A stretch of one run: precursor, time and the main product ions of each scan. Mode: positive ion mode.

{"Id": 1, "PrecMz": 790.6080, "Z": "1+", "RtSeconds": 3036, "msms": [[183.9850, 12], [603.5491, 2], [604.7786, 4], [605.5743, 100], [606.4617, 3], [649.5387, 86], [730.6088, 5], [731.4913, 3], [732.6376, 17], [772.5420, 6], [773.6176, 2]]}

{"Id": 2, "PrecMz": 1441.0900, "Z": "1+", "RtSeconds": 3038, "msms": [[706.6044, 46], [707.5947, 94], [708.5938, 87], [709.5851, 36], [720.5795, 5], [721.6090, 13], [722.6138, 15], [723.6528, 5], [732.6226, 40], [733.6023, 96], [734.6047, 100], [735.6008, 46], [736.2561, 2], [746.6674, 6], [747.6046, 12], [748.6332, 14], [749.6027, 9], [890.7366, 5], [891.6316, 6], [892.6759, 4], [916.6919, 5], [917.6758, 6], [918.6836, 4], [1381.1002, 3], [1382.1224, 14]]}

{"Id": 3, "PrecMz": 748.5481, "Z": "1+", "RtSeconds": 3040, "msms": [[184.0223, 100], [184.8179, 4], [492.3295, 2], [496.3889, 3], [564.5546, 5], [565.5848, 6], [577.5762, 11], [607.6544, 3], [688.5490, 26], [689.5481, 24], [730.6113, 49]]}

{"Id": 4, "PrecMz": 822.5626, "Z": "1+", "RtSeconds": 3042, "msms": [[184.0870, 92], [198.1525, 3], [478.3553, 4], [496.3820, 5], [637.6941, 3], [638.6031, 8], [639.5932, 9], [762.5709, 49], [763.5820, 30], [804.6456, 100], [805.7131, 4]]}

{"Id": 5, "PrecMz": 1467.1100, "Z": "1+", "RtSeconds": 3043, "msms": [[732.6644, 43], [733.6566, 100], [734.6155, 96], [735.6001, 40], [746.6315, 6], [747.6561, 14], [748.6370, 14], [749.6498, 7], [916.7654, 5], [917.7035, 6], [918.7391, 4], [1408.1361, 6]]}

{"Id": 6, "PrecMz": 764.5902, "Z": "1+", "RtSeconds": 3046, "msms": [[184.0912, 42], [579.6376, 3], [581.5782, 3], [623.5804, 100], [704.5381, 4], [705.5464, 12], [706.5959, 3], [730.6093, 3], [746.5621, 21]]}

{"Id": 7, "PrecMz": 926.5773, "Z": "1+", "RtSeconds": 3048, "msms": [[304.1432, 6], [478.4319, 15], [479.2475, 9], [480.3137, 11], [524.3510, 6], [538.3361, 7], [540.4103, 5], [552.4863, 11], [584.6626, 8], [598.5074, 5], [601.3444, 8], [602.5358, 5], [610.3375, 6], [651.5869, 6], [657.3513, 5], [670.5975, 10], [685.0762, 7], [743.5638, 9], [760.5105, 5], [778.3149, 7], [780.6069, 7], [804.5968, 6], [807.6145, 25], [809.4418, 6], [810.6147, 5], [825.6272, 7], [826.6121, 9], [832.0426, 8], [854.6117, 7], [866.7157, 52], [867.6340, 23], [882.7085, 11], [890.5287, 5], [894.5118, 6], [908.7224, 100], [909.7539, 7]]}

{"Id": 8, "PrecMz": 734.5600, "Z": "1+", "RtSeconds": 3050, "msms": [[184.0374, 100], [185.0314, 28], [186.0092, 11]]}

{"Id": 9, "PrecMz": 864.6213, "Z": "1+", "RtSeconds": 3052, "msms": [[184.0274, 13], [478.5448, 3], [508.3003, 2], [510.5678, 3], [540.6713, 15], [564.4332, 3], [565.3762, 2], [594.3711, 2], [604.7603, 2], [607.7419, 4], [651.7026, 3], [663.5366, 3], [679.6516, 57], [680.7590, 2], [685.5647, 3], [725.7626, 2], [740.8646, 3], [764.4907, 2], [778.6835, 2], [804.6940, 25], [805.6530, 17], [806.5844, 100], [818.6331, 4], [822.6952, 3], [835.5231, 2], [846.7694, 42], [847.6868, 3], [864.6268, 4]]}

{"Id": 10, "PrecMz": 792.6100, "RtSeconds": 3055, "msms": [[183.9934, 78], [184.9801, 5], [186.0876, 3], [401.3370, 3], [510.5956, 2], [605.6154, 4], [606.6868, 8], [607.5790, 49], [608.4281, 2], [609.6355, 8], [623.6399, 61], [624.5913, 7], [648.5577, 3], [649.6136, 6], [650.8185, 15], [651.5695, 100], [652.7261, 3], [731.6350, 2], [732.6675, 14], [733.5747, 36], [734.5889, 50], [735.2834, 3], [754.6337, 3], [755.5989, 3], [756.6761, 5], [758.3534, 2], [762.3865, 2], [774.6002, 43], [775.6909, 7], [783.2196, 3]]}

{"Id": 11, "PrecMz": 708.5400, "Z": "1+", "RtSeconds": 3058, "msms": [[124.9999, 3], [184.0733, 100], [185.0770, 24], [186.0776, 11]]}

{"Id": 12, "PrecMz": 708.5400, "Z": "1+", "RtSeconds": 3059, "msms": [[183.9713, 100], [184.9583, 32], [185.9774, 16]]}

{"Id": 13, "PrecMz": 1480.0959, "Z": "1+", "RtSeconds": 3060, "msms": [[730.5796, 2], [732.6073, 47], [733.6073, 2], [746.6321, 9], [747.7078, 5], [748.6029, 100], [749.6075, 2], [762.6194, 9], [931.7733, 3], [1421.1073, 11]]}

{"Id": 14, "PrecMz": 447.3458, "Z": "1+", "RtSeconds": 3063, "msms": [[85.0798, 18], [99.0894, 14], [141.0605, 65], [149.0335, 6], [289.0574, 100], [307.1725, 33], [431.1281, 8]]}

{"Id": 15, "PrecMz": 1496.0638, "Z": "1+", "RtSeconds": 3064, "msms": [[707.0524, 2], [730.6926, 5], [732.5963, 88], [733.5171, 10], [734.6644, 4], [746.5651, 23], [747.6888, 6], [748.5864, 100], [749.4593, 10], [762.6537, 17], [763.6273, 17], [764.5825, 98], [776.8018, 2], [778.6534, 13], [915.6671, 3], [931.7643, 3], [947.7461, 7], [1001.6359, 6], [1002.5647, 4], [1003.3595, 4], [1129.1503, 14], [1130.1396, 71], [1131.0201, 15], [1366.1013, 3], [1437.0266, 30], [1478.0511, 4], [1496.0665, 9]]}

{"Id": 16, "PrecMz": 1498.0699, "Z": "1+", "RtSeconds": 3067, "msms": [[732.5870, 64], [733.6527, 23], [734.5894, 24], [746.6700, 10], [747.7395, 14], [748.7155, 55], [749.6263, 43], [750.6620, 47], [762.6278, 5], [763.8712, 8], [764.7573, 48], [765.6636, 53], [766.6083, 100], [767.7224, 4], [779.7221, 10], [780.6829, 4], [851.8431, 4], [856.7147, 4], [858.7498, 4], [889.7799, 3], [1004.0896, 9], [1005.3964, 6], [1053.7639, 3], [1130.6921, 6], [1131.7764, 40], [1132.5800, 27], [1229.0320, 4], [1311.3678, 5], [1315.0787, 5], [1339.2845, 4], [1368.0886, 9], [1370.6038, 5], [1395.9407, 8], [1438.2137, 4], [1439.1476, 38], [1480.2566, 19]]}

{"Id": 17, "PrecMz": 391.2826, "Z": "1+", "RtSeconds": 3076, "msms": [[113.0781, 33], [148.9973, 88], [167.0251, 18], [260.9696, 24], [279.1573, 100], [373.2356, 5]]}

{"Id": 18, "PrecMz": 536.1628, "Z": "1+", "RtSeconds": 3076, "msms": [[147.0657, 5], [149.0450, 59], [167.0556, 13], [184.0734, 91], [221.0845, 12], [223.0638, 10], [225.0429, 4], [239.0954, 5], [281.0515, 78], [299.0621, 100], [326.9660, 8], [341.0181, 11], [344.9768, 22], [355.0688, 2], [359.0290, 15], [415.0370, 48], [503.1068, 2]]}

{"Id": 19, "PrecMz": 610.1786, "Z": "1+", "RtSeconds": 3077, "msms": [[149.0450, 12], [184.0734, 100], [185.0771, 7], [221.0846, 19], [225.0423, 2], [239.0952, 9], [266.9993, 4], [281.0516, 11], [285.0100, 23], [299.0623, 15], [344.9765, 4], [355.0703, 74], [400.9855, 9], [415.0370, 7], [418.9949, 5]]}

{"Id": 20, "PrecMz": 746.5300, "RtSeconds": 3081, "msms": [[184.0579, 100], [184.8547, 4], [198.0554, 30], [362.2754, 9], [364.2653, 27], [383.2814, 11], [385.2966, 2], [494.3830, 3], [549.5413, 5], [562.5969, 10], [563.5615, 11], [605.6787, 2], [621.5735, 7], [622.5500, 14], [686.5388, 47], [687.5577, 46], [728.6663, 16]]}

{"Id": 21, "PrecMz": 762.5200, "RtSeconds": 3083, "msms": [[184.0211, 100], [184.9783, 13], [186.0637, 6], [267.0490, 9], [269.0940, 4], [341.0599, 5], [342.0396, 3], [343.0737, 3], [355.0802, 46], [356.0916, 22], [357.0786, 44], [371.0920, 49], [372.1172, 25], [373.1021, 49], [375.1019, 3], [429.1316, 11], [430.0867, 8], [431.1792, 18], [445.1269, 18], [446.1566, 13], [447.1132, 31], [449.0648, 3], [476.3863, 5], [477.5337, 5], [478.3680, 5], [510.4762, 3], [521.0360, 4], [577.6699, 8], [578.5238, 6], [579.5435, 7], [621.5493, 12], [634.0720, 4], [702.5515, 40], [703.5499, 45], [743.8048, 7], [744.6348, 44]]}

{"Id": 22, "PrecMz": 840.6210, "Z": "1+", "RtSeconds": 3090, "msms": [[184.0576, 4], [654.6299, 4], [655.6434, 100], [699.6818, 46], [780.6531, 5], [781.7247, 3], [782.6451, 79], [822.6295, 13], [823.6344, 2]]}

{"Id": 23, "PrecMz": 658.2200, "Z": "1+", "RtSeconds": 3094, "msms": [[163.0605, 7], [184.0733, 3], [237.0793, 100], [238.0798, 30], [239.0759, 41], [311.0974, 5], [312.1001, 2], [313.0972, 3]]}

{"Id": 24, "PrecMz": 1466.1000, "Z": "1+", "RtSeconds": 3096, "msms": [[732.5936, 57], [733.5913, 100], [734.5645, 56], [746.6591, 8], [747.6335, 14], [748.5942, 9], [915.7484, 3], [916.6837, 5], [917.7308, 4], [1407.1218, 6]]}

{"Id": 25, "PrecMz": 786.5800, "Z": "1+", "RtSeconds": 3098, "msms": [[120.9663, 6], [124.9999, 5], [164.0085, 6], [184.0734, 100], [185.0772, 37], [186.0778, 37], [187.0812, 8], [623.5039, 5], [645.4854, 17]]}

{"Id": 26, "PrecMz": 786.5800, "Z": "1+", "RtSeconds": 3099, "msms": [[183.9987, 65], [184.9782, 29], [185.9963, 28], [186.9503, 7], [645.5060, 76], [663.5485, 7], [727.5323, 5], [743.4814, 100]]}

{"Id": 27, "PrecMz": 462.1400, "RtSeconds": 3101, "msms": [[149.0230, 88], [149.0445, 33], [150.0263, 42], [153.9836, 21], [156.1750, 71], [160.1168, 20], [184.0726, 62], [186.1288, 22], [223.0778, 20], [237.8457, 25], [273.6957, 27], [305.0359, 22], [341.0195, 50], [359.0265, 100], [444.2114, 38], [455.4097, 22]]}

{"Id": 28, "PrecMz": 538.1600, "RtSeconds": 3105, "msms": [[104.1067, 2], [147.0656, 3], [149.0448, 24], [150.0436, 3], [151.0417, 6], [167.0553, 5], [184.0731, 100], [221.0844, 5], [223.0649, 3], [281.0511, 16], [282.0511, 7], [283.0483, 17], [299.0616, 19], [300.0618, 10], [301.0588, 24], [328.9634, 3], [343.0166, 3], [344.9756, 4], [345.9769, 3], [346.9741, 8], [361.0275, 4], [417.0346, 16], [419.8530, 3]]}

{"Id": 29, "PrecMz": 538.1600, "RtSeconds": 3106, "msms": [[184.0745, 21], [280.9980, 7], [282.0120, 5], [282.9561, 10], [397.3634, 3], [505.1621, 33], [520.2730, 12], [521.1049, 100]]}

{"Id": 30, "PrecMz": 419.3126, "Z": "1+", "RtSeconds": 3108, "msms": [[127.0535, 63], [141.0812, 3], [148.9702, 13], [167.0533, 2], [239.1965, 2], [261.1393, 5], [275.0230, 100], [276.1977, 3], [279.1849, 2], [289.1299, 7], [293.0669, 29], [307.0865, 3], [377.1370, 4], [401.4516, 9], [403.0032, 2]]}

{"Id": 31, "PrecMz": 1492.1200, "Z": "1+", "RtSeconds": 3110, "msms": [[732.6152, 60], [733.6105, 93], [734.6104, 47], [746.6193, 8], [747.6207, 13], [748.6946, 8], [758.6031, 60], [759.6191, 100], [760.6172, 63], [772.6246, 7], [773.6357, 16], [774.6279, 9], [915.7085, 2], [916.7291, 6], [917.7783, 3], [942.6724, 5], [943.7281, 5], [1433.1470, 13]]}

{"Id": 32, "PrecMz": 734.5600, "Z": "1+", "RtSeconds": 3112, "msms": [[184.0616, 100], [184.9986, 31], [186.0127, 12]]}

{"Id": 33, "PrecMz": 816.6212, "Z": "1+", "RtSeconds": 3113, "msms": [[183.9522, 16], [629.6796, 3], [630.7454, 3], [631.5909, 25], [675.5382, 16], [756.5748, 8], [757.5568, 5], [758.5875, 100], [759.6167, 2], [798.6084, 16], [799.6583, 3]]}

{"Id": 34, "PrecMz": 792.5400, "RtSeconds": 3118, "msms": [[183.9752, 15], [649.5829, 7], [650.5833, 17], [651.5288, 100], [652.2634, 5], [773.6244, 3], [774.6345, 3]]}

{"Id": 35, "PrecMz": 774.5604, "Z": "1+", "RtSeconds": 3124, "msms": [[184.0182, 100], [184.8853, 3], [387.3715, 3], [388.2484, 7], [496.4297, 2], [518.4442, 2], [590.5859, 7], [591.5713, 8], [633.6162, 6], [714.5771, 27], [715.5601, 34], [756.6016, 93], [757.6179, 3]]}

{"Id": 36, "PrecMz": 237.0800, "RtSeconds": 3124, "msms": [[116.9682, 56], [134.9788, 8], [152.9893, 2], [195.0361, 100], [237.0809, 25]]}

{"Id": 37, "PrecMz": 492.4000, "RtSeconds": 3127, "msms": [[121.0268, 4], [149.0234, 14], [152.9610, 3], [184.0733, 100], [189.0880, 3], [222.0908, 7], [230.9850, 4], [232.2307, 4], [256.0924, 4], [292.0449, 3], [303.7449, 4], [342.2784, 4], [344.1336, 4], [388.0785, 4], [403.9834, 5], [421.9959, 5], [474.3492, 4]]}

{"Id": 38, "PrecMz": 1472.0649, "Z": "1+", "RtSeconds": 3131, "msms": [[474.5128, 6], [650.6101, 10], [664.8610, 4], [690.5559, 13], [697.0986, 7], [714.7136, 100], [715.5739, 12], [720.5802, 6], [728.5541, 17], [731.8026, 8], [732.6719, 15], [739.3730, 11], [740.7549, 18], [754.7052, 9], [756.9536, 12], [758.6824, 67], [759.5601, 9], [763.7139, 5], [772.7513, 28], [782.6591, 26], [784.6771, 8], [796.7002, 15], [897.5845, 5], [1116.8278, 6], [1214.8097, 9], [1218.2302, 8], [1285.2625, 5], [1299.7643, 10], [1309.9457, 13], [1329.8143, 5], [1348.0905, 8], [1352.2855, 6], [1413.0376, 20], [1428.0219, 4], [1442.2515, 13], [1454.2067, 29]]}

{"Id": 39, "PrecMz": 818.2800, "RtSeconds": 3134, "msms": [[184.0021, 30], [237.1567, 3], [267.0412, 10], [281.0497, 30], [299.1312, 3], [340.9727, 13], [354.9943, 30], [371.0627, 23], [429.1396, 51], [445.1006, 26], [503.1158, 100], [519.1849, 24], [562.3373, 3], [564.3599, 2], [632.6233, 3], [633.6707, 12], [634.5045, 5], [649.6232, 12], [675.7791, 11], [676.5464, 83], [677.6278, 50], [688.9816, 3], [739.9873, 3], [741.1943, 69], [742.0630, 3], [746.5886, 4], [755.1975, 29], [757.8451, 5], [758.6055, 15], [759.5546, 4], [760.5110, 3], [772.6511, 3], [781.9425, 3], [799.5985, 13], [800.6182, 22], [801.6071, 3]]}

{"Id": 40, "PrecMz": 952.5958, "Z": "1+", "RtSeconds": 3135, "msms": [[224.1673, 13], [293.9892, 9], [313.3503, 9], [329.1013, 20], [352.9802, 16], [370.2422, 9], [392.3126, 11], [411.1741, 12], [485.4664, 12], [502.4608, 13], [526.4703, 9], [574.4872, 12], [588.5582, 11], [604.5194, 26], [628.6591, 9], [664.4982, 20], [681.8597, 7], [694.6830, 34], [722.5344, 11], [738.7201, 14], [758.9414, 14], [771.8134, 7], [786.8699, 24], [805.7114, 17], [811.8904, 20], [823.7102, 10], [824.8739, 59], [825.6898, 17], [828.8979, 9], [849.6392, 12], [892.6416, 11], [895.5494, 19], [908.7048, 19], [918.4563, 25], [934.6702, 100], [935.7036, 28]]}

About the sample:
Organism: Mus musculus
Instrument: LTQ Orbitrap Velos
Study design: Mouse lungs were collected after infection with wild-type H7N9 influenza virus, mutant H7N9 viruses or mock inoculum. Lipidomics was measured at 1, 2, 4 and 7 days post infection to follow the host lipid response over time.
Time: 7 days
Method: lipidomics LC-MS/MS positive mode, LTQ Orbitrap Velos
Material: lung
Project: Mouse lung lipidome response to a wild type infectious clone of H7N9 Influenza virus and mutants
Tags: omics, lipidomics, H7N9
Repository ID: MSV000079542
